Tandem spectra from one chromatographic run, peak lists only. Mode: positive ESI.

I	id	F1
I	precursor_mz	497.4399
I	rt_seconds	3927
Mass  Rel. Int.
109.077  43
110.027  30
111.135  21
112.076  7
123.074  39
124.083  30
125.055  8
137.133  24
151.129  9
152.140  6
165.081  5
166.126  7
183.066  71
184.126  68
185.175  24
193.186  6
211.131  87
212.114  100
213.169  42
221.145  6
239.184  60
240.224  79
241.172  38
258.178  4
313.329  6
441.191  11
479.378  45
480.396  8

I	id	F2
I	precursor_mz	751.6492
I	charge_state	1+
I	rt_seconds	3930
Mass  Rel. Int.
183.980  17
261.182  18
266.333  7
362.296  10
364.327  100
365.230  58
387.190  20
388.199  34
390.249  24
391.224  16
415.336  14
433.495  9
441.515  7
471.553  8
495.444  14
497.562  8
505.450  13
523.526  14
534.436  7
549.535  7
579.599  7
610.542  15
627.545  79
653.778  14
716.736  16
733.387  26
734.628  28
751.652  81

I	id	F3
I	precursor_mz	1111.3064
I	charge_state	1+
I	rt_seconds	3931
Mass  Rel. Int.
264.126  30
329.015  27
500.264  100
504.214  43
506.706  31
512.468  35
529.321  48
530.940  29
549.443  36
601.617  37
635.645  34
691.527  33
742.612  28
745.266  44
751.788  36
765.604  61
784.218  36
795.528  35
807.851  35
838.410  27
886.949  42
927.458  29
969.662  66
979.625  29
981.081  86
1050.743  37
1051.937  38
1092.932  74

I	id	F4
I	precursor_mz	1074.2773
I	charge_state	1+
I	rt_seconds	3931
Mass  Rel. Int.
171.068  2
191.934  2
193.840  2
223.063  9
235.047  2
237.078  100
238.078  37
239.074  35
240.076  4
241.032  2
245.267  2
311.096  5
313.093  2
355.067  3
399.433  2
437.136  2
527.616  2
609.382  2
804.278  2
929.338  2
938.650  2
946.263  3

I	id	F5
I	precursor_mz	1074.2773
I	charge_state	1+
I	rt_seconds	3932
Mass  Rel. Int.
236.971  100
238.004  50
238.965  37
240.018  11
266.966  7
311.023  11
312.134  12
313.110  12
340.926  6
342.990  7
355.085  11
357.031  14
358.070  8
371.069  13
372.105  7
373.141  12
385.014  9
430.113  5
431.118  8
445.413  6
446.129  8
505.048  7
534.185  5
684.220  6
757.168  7
759.299  6
1041.276  11
1042.257  8

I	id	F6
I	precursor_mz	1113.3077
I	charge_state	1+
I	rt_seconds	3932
Mass  Rel. Int.
419.327  5
449.356  11
484.281  22
485.569  30
486.473  25
506.387  9
529.284  15
629.524  11
643.534  13
651.621  12
761.217  7
766.469  49
832.600  8
843.849  11
956.800  28
987.437  33
988.154  14
1009.191  56
1034.060  4
1057.639  7
1067.232  13
1095.752  100

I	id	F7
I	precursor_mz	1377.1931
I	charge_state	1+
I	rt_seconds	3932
Mass  Rel. Int.
348.272  32
549.648  100
636.479  69
700.570  21
727.583  41
816.034  61
830.616  44
837.968  39
993.622  23
1038.683  33
1294.986  33
1316.387  31
1318.520  47
1335.394  39
1342.044  53
1360.234  62
1360.985  16

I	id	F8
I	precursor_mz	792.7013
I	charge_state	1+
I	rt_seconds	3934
Mass  Rel. Int.
93.069  1
100.112  100
101.104  1
125.000  2
168.079  1
184.072  68
185.076  12
186.076  6
206.980  1
364.325  1
439.677  1
492.911  1
522.437  1
651.532  3

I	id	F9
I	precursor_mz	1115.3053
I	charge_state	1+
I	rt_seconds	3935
Mass  Rel. Int.
249.023  12
355.175  13
356.034  11
429.276  14
491.073  14
514.388  14
532.243  21
533.413  16
568.433  16
576.417  16
619.507  17
642.618  13
750.762  12
759.653  17
762.445  14
768.791  13
799.698  30
836.892  14
892.076  12
940.976  20
952.917  22
966.358  13
1017.408  18
1038.251  16
1066.512  100
1079.800  15
1097.105  43
1098.148  36

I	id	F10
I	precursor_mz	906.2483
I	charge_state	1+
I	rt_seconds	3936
Mass  Rel. Int.
149.044  47
167.054  18
184.072  15
221.083  55
225.041  46
227.021  3
239.093  40
268.977  2
281.049  26
285.008  37
295.102  4
299.060  56
300.060  3
324.984  3
341.016  38
342.995  2
344.974  12
355.068  95
356.069  5
359.026  100
360.027  6
373.079  2
400.982  12
415.034  16
418.992  10
429.086  27
475.001  5
489.052  2

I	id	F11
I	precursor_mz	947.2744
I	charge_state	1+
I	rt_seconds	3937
Mass  Rel. Int.
111.991  38
112.842  41
122.024  44
184.072  86
238.786  46
377.350  41
386.246  56
415.409  40
603.196  49
690.515  100
696.521  49
757.138  44
881.015  50
926.037  49

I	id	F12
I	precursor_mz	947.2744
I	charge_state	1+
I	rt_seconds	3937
Mass  Rel. Int.
264.238  21
288.341  23
386.177  100
502.844  21
576.541  15
616.490  20
617.592  72
618.606  25
619.750  17
643.655  20
645.615  35
646.579  32
647.707  61
648.612  40
649.668  17
664.533  19
665.666  33
667.653  33
673.570  30
674.540  21
689.542  49
690.499  95
691.579  87
886.673  16
888.533  16
915.729  29
928.666  38
929.866  59

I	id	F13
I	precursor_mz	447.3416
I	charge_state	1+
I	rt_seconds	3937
Mass  Rel. Int.
85.043  17
99.075  15
141.021  68
148.942  4
287.714  3
289.058  100
307.148  36
429.399  3
430.286  1
431.037  8

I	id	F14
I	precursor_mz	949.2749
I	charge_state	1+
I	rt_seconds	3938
Mass  Rel. Int.
237.269  12
331.375  25
333.264  52
386.271  13
387.383  16
389.398  22
535.410  13
578.315  15
599.608  23
601.570  43
645.663  30
665.636  23
667.587  43
669.667  27
671.779  28
675.320  17
691.412  27
693.619  21
760.697  13
779.781  12
783.656  28
855.998  17
885.968  14
889.376  19
916.666  46
917.608  44
930.977  59
931.811  100

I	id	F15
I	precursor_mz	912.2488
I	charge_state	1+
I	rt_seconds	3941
Mass  Rel. Int.
149.044  79
151.041  37
167.054  30
221.083  54
222.083  37
223.079  55
225.041  60
226.042  25
227.038  38
239.093  33
241.090  32
285.007  23
287.005  38
299.060  31
300.060  26
301.057  63
302.057  27
343.014  39
344.013  24
355.069  28
356.069  36
357.065  100
358.067  56
359.060  52
360.030  42
361.025  90
362.024  55
363.021  54

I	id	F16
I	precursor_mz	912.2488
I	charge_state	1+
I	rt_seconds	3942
Mass  Rel. Int.
269.065  7
281.050  7
282.044  6
283.045  16
284.140  9
341.066  13
342.003  13
342.990  33
343.967  15
344.963  15
355.090  14
356.083  21
357.091  59
358.023  33
359.026  40
360.075  9
361.136  7
429.048  20
430.121  27
431.083  94
432.129  77
433.064  100
434.033  26
435.117  14
507.238  6
567.449  8
895.006  15
895.810  12

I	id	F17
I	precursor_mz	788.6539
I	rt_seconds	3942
Mass  Rel. Int.
184.002  91
185.067  5
295.310  3
313.276  4
314.284  7
439.377  12
440.372  19
441.396  15
465.515  3
466.409  12
467.439  11
491.445  2
494.545  2
495.527  3
504.435  2
541.397  3
542.411  9
543.531  12
570.519  10
571.481  16
598.489  6
599.498  16
603.615  3
647.655  19
753.657  6
770.695  8
771.635  100
772.258  4

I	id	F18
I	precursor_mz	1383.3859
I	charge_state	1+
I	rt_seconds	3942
Mass  Rel. Int.
281.004  2
341.014  5
355.130  14
356.123  8
371.287  2
429.141  14
430.198  4
445.130  2
502.965  6
504.177  6
541.551  3
625.217  1
725.113  3
750.722  1
799.231  1
1021.157  2
1095.990  3
1112.243  2
1188.247  2
1241.853  3
1318.211  4
1323.329  1
1331.553  2
1332.704  9
1334.136  100
1347.085  3
1348.300  22
1350.134  2

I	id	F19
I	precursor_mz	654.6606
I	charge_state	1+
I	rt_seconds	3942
Mass  Rel. Int.
95.085  4
96.089  1
97.101  2
109.101  2
123.116  1
254.283  1
266.282  10
267.286  13
268.289  5
284.293  17
285.296  24
286.300  10
302.303  2
303.307  3
304.310  2
368.386  5
369.389  15
370.393  9
618.641  8
634.648  2
636.652  100

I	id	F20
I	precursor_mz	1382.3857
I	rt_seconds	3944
Mass  Rel. Int.
281.002  8
325.046  2
341.117  9
355.141  14
371.168  2
415.096  3
428.335  1
429.121  13
503.144  8
503.847  1
593.184  2
873.111  4
1020.668  2
1097.897  1
1315.348  2
1317.299  4
1332.567  19
1333.332  100
1347.419  21
1350.830  2

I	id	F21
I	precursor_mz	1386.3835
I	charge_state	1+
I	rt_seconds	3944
Mass  Rel. Int.
341.044  5
342.125  6
357.243  5
417.171  4
418.071  7
429.117  4
430.058  17
431.179  8
445.451  6
446.341  2
503.134  3
507.238  2
758.708  4
1017.500  2
1054.460  8
1335.440  3
1337.186  100
1350.789  7
1351.426  26

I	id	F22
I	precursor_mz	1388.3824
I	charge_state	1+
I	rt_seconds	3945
Mass  Rel. Int.
342.938  1
343.979  1
355.022  3
359.167  1
373.271  1
430.982  2
432.112  4
504.242  2
1101.399  1
1190.654  1
1201.562  1
1328.948  1
1336.524  2
1339.132  22
1353.427  6
1388.394  100

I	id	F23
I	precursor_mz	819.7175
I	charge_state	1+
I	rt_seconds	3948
Mass  Rel. Int.
100.112  4
124.999  3
184.072  100
185.076  24
186.077  16
187.081  2

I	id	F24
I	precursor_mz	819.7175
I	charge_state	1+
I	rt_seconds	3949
Mass  Rel. Int.
184.005  100
185.034  27
186.035  22
187.061  3
303.187  2
304.268  2
362.342  3
439.504  3
440.462  2
513.327  2
520.483  3
538.402  3
540.430  4
563.593  2
617.356  2
618.581  7
619.618  9
634.682  3
646.575  4
647.541  2
677.691  2
678.662  5
759.721  4
760.677  5
800.766  3
801.796  21
802.795  4
819.719  22

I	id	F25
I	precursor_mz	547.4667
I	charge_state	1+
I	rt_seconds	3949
Mass  Rel. Int.
121.088  7
123.110  8
133.081  7
135.057  10
137.044  8
147.103  7
149.055  12
161.134  8
163.078  9
175.114  8
177.100  7
189.114  7
193.116  5
211.184  33
235.160  5
237.147  5
245.150  27
263.186  62
265.182  7
269.210  5
285.204  33
301.250  9
319.168  100
320.088  5
335.361  5
347.383  9
473.422  10
491.525  5

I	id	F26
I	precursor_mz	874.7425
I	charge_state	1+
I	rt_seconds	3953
Mass  Rel. Int.
184.047  70
529.508  17
575.673  32
577.642  11
600.600  13
601.493  27
603.663  9
617.547  11
618.572  8
629.632  7
633.535  8
646.680  9
647.582  7
673.715  11
688.732  6
689.624  100
733.713  47
734.658  6
815.529  60
816.473  14
817.441  6
831.740  42
832.490  7
839.662  18
842.768  39
844.971  6
856.659  37
857.825  49

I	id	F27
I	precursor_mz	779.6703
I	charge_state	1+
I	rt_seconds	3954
Mass  Rel. Int.
140.038  2
146.981  18
160.071  2
184.073  13
278.153  2
303.122  2
353.705  2
388.293  2
452.191  2
462.902  2
615.621  3
652.437  2
654.611  7
655.615  100

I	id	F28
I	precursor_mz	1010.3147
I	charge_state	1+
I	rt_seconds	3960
Mass  Rel. Int.
207.054  5
236.990  100
237.985  1
266.906  5
280.987  7
295.098  1
311.065  23
341.058  6
355.045  9
369.155  3
371.048  11
385.148  7
414.997  1
429.044  8
429.688  1
445.076  8
459.075  7
503.181  3
519.146  2
533.135  6
607.207  9
681.258  5
755.242  5
903.182  3
977.742  3
978.460  2
991.820  4
992.867  3

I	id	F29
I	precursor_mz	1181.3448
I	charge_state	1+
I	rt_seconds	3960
Mass  Rel. Int.
686.279  1
908.313  3
909.404  4
910.268  2
1130.241  2
1131.417  12
1132.271  100

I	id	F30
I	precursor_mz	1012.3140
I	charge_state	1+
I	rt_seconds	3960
Mass  Rel. Int.
103.002  3
111.150  2
123.890  2
166.175  3
225.042  3
237.078  100
238.078  25
239.075  14
296.832  3
303.867  3
335.845  3
346.988  2
387.951  3
399.780  3
435.706  3
440.858  2
570.282  3
678.370  3
699.579  3
793.298  2
889.645  2

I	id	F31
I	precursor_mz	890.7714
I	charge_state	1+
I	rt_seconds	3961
Mass  Rel. Int.
184.094  2
542.511  1
565.602  5
568.548  1
571.584  1
575.539  93
576.517  3
577.656  3
590.522  2
591.569  44
592.526  3
593.548  40
596.563  1
597.616  1
603.568  35
616.601  5
617.530  100
618.328  2
619.536  2
645.651  2
705.731  2
707.746  4
749.750  3
831.594  27
832.765  4
855.819  7
872.721  7
873.755  23

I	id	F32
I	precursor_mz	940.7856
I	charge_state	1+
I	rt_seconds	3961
Mass  Rel. Int.
206.980  12
267.069  13
280.977  16
282.043  10
341.071  11
343.020  9
355.100  10
577.575  14
591.514  20
593.509  17
594.504  20
595.513  20
617.610  15
619.598  15
621.444  10
625.510  38
627.644  56
639.518  12
641.552  16
643.520  15
653.550  23
666.523  9
667.539  66
881.604  39
882.632  10
905.812  62
922.678  16
923.802  100

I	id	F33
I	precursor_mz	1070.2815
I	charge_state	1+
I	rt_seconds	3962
Mass  Rel. Int.
236.981  100
237.945  31
267.014  5
280.971  13
282.049  6
311.061  15
312.059  12
341.139  7
355.124  16
356.064  15
371.164  11
372.186  6
385.086  6
429.125  10
430.121  7
445.148  3
446.084  5
459.113  8
460.193  4
503.104  3
504.115  8
520.112  3
577.977  7
607.173  3
608.134  5
1038.225  14
1039.428  8
1053.199  3

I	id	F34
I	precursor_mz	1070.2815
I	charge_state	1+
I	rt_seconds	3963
Mass  Rel. Int.
222.987  1
237.005  100
238.023  1
248.890  2
250.985  2
267.025  6
280.990  14
311.028  26
325.004  3
341.027  8
355.024  23
371.123  11
385.036  11
415.105  2
429.108  19
445.165  6
459.148  9
503.061  11
519.194  3
533.137  5
577.200  2
607.215  8
667.242  2
815.038  2
1005.913  1
1035.894  2
1037.199  8
1038.239  4

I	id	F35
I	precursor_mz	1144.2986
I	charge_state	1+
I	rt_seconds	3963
Mass  Rel. Int.
237.069  100
238.094  36
266.991  20
281.027  17
282.023  10
311.103  48
341.040  21
341.961  12
355.094  48
356.133  21
371.155  18
372.025  12
385.102  17
386.057  10
429.169  13
430.125  14
445.321  17
459.125  19
504.115  16
518.858  11
533.295  19
607.217  11
681.232  22
682.230  10
756.148  30
903.931  11
1112.271  11
1113.295  13

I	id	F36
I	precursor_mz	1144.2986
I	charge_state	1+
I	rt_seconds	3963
Mass  Rel. Int.
237.011  100
237.904  3
251.043  3
264.954  3
266.865  8
280.950  13
311.067  26
325.120  4
340.935  16
355.051  39
357.014  3
371.049  18
385.099  17
429.059  31
445.078  16
459.142  6
503.141  15
504.974  3
519.257  6
533.093  12
607.143  14
681.242  10
755.150  10
829.155  12
903.057  5
1111.187  4
1112.246  5
1125.964  5

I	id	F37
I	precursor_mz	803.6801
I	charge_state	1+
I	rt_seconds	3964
Mass  Rel. Int.
183.964  100
184.968  14
186.045  2
413.298  1
468.439  2
521.520  2
530.387  1
547.580  3
549.572  3
575.529  3
576.598  4
577.588  2
586.737  1
593.556  1
620.561  2
631.561  1
661.697  5
662.630  55
663.466  1
680.631  11
744.626  3
745.619  6
755.900  1
760.532  4
767.882  1
768.649  2
785.795  23
786.767  24

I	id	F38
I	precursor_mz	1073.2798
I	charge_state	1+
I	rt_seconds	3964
Mass  Rel. Int.
107.018  2
135.120  2
149.044  4
163.060  2
176.876  2
223.062  6
237.078  100
238.079  37
239.074  20
240.076  4
281.054  3
287.330  2
299.059  5
300.061  3
311.096  4
313.104  2
355.065  6
359.028  3
360.023  2
384.221  2
403.320  2
414.496  2
417.918  2
435.835  2
603.420  2
824.699  2
839.641  2
893.949  2

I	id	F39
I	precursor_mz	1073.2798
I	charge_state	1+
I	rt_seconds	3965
Mass  Rel. Int.
237.045  100
238.100  35
239.052  31
240.103  15
267.019  11
268.062  10
281.118  17
311.050  25
312.072  13
313.175  20
325.014  7
355.100  29
356.063  27
371.128  15
372.217  10
386.244  10
429.379  20
459.198  8
461.179  8
504.117  16
505.193  15
534.232  11
536.080  7
591.723  9
1040.468  15
1041.237  9
1055.016  13
1056.132  12

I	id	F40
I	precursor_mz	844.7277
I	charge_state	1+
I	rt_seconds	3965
Mass  Rel. Int.
184.029  100
185.011  19
185.994  9
465.453  4
491.468  3
513.420  11
514.416  14
562.570  2
563.469  6
564.451  11
566.343  3
573.651  4
587.601  7
588.508  9
589.528  3
590.512  4
599.512  2
616.619  4
644.551  5
659.629  35
661.721  3
671.565  7
672.520  33
703.626  13
784.681  4
785.761  9
826.683  20
827.712  9

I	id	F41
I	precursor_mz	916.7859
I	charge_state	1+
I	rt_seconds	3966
Mass  Rel. Int.
577.458  3
589.585  5
591.627  6
593.625  3
594.567  5
595.624  5
600.715  8
601.551  100
602.528  6
616.706  4
617.573  82
618.562  8
619.547  50
620.422  3
628.616  4
629.597  10
641.529  4
642.631  8
643.656  14
661.688  3
733.652  4
851.624  4
857.645  22
858.688  4
881.125  3
881.791  25
898.848  13
899.765  42

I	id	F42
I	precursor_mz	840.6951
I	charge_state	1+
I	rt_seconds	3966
Mass  Rel. Int.
93.069  2
95.085  5
104.107  2
109.101  1
119.085  2
121.101  1
124.999  7
146.981  23
156.124  1
184.072  100
185.076  3
635.650  5
655.611  3
656.619  6
657.628  30
781.621  4

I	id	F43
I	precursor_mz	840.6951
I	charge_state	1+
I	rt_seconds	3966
Mass  Rel. Int.
183.978  9
313.201  2
314.176  2
491.437  9
492.399  20
493.419  16
517.515  2
518.410  4
519.415  3
541.460  4
542.427  10
543.493  12
544.496  3
545.531  3
622.494  3
623.487  6
649.513  3
650.550  12
651.538  25
655.553  14
657.611  3
699.708  2
780.626  16
781.644  81
793.677  3
805.679  7
822.542  5
823.663  100

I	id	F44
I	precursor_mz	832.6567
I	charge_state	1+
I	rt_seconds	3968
Mass  Rel. Int.
95.085  4
102.864  3
109.100  8
120.938  3
124.999  5
125.899  4
167.046  3
184.072  100
185.076  14
191.158  4
221.974  3
235.939  4
259.861  3
335.399  4
355.067  4
457.137  4
576.010  4
594.447  3
595.683  4
689.630  7
690.653  9
691.644  69

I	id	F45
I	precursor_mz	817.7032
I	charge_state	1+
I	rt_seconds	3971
Mass  Rel. Int.
184.016  100
184.963  15
186.007  3
513.476  1
515.431  1
617.482  1
645.627  2
676.780  1
798.745  3
799.712  15

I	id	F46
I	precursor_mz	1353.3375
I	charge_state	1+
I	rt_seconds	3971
Mass  Rel. Int.
281.132  32
325.044  11
326.009  19
327.057  19
341.033  34
341.957  16
343.088  15
355.056  100
356.186  60
357.154  36
369.021  14
371.070  32
372.167  36
415.136  13
429.110  64
430.030  37
431.130  29
445.143  62
446.157  14
447.149  27
506.362  9
519.349  17
579.150  9
669.275  10
721.465  9
980.893  11
1292.177  11
1337.124  11

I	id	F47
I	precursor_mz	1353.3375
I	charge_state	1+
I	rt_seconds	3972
Mass  Rel. Int.
281.035  60
282.085  16
294.995  5
325.072  34
326.990  40
341.066  100
342.088  30
355.062  99
356.196  29
371.153  27
372.077  43
400.949  6
429.093  88
430.126  48
443.256  12
445.089  73
446.301  75
503.184  21
504.091  25
519.097  7
559.597  9
712.562  6
1098.798  12
1187.000  10
1212.059  9
1266.984  19
1303.925  15
1335.083  7

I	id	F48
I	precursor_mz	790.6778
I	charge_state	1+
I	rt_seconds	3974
Mass  Rel. Int.
93.070  1
95.085  5
96.089  1
109.100  2
121.101  1
124.999  3
135.116  1
137.132  2
155.142  2
184.072  100
185.076  7
186.077  3
263.235  2
264.238  2
491.407  5
492.410  13
493.413  12
600.503  4
601.506  8

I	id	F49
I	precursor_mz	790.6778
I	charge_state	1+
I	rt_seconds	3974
Mass  Rel. Int.
184.010  15
184.998  2
490.533  2
491.402  12
492.395  27
493.395  26
494.449  3
495.398  2
518.456  3
519.482  3
573.577  1
574.514  3
575.555  4
599.456  3
600.538  19
601.495  34
602.330  1
605.510  2
649.602  3
747.515  1
755.616  7
772.747  9
773.654  100
774.531  2

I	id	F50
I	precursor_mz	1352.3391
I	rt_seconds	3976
Mass  Rel. Int.
323.165  5
325.171  32
326.984  15
340.955  68
354.992  83
371.085  84
389.427  8
415.174  7
429.108  100
445.075  57
445.803  14
503.104  20
505.056  16
519.233  18
520.196  14
577.044  15
748.829  9
754.527  5
770.597  8
815.166  6
826.771  7
963.896  10
1055.190  5
1190.371  5
1303.964  5
1334.141  7
1334.952  7
1340.470  7

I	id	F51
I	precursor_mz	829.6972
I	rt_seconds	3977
Mass  Rel. Int.
184.084  100
186.015  3
203.055  4
434.365  3
469.534  3
523.510  6
524.524  3
551.613  4
563.409  3
565.614  5
573.561  18
575.670  5
576.496  6
602.701  3
603.613  3
607.632  6
630.426  3
640.538  5
646.939  4
687.660  10
688.738  49
689.618  5
743.737  3
770.636  9
771.761  4
807.669  5
811.723  33
812.806  9

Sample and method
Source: Mus musculus
Study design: Lipidomics of mouse lungs during normal postnatal development, comparing post-natal day 7, day 14 and adult animals. Lipid fractions from a modified Folch extraction were analysed by LC-MS/MS.
Run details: material: lung; strain: C57BL/6J; method: LC-MS/MS lipidomics, HSS T3 column, Velos Orbitrap, positive mode
Dataset: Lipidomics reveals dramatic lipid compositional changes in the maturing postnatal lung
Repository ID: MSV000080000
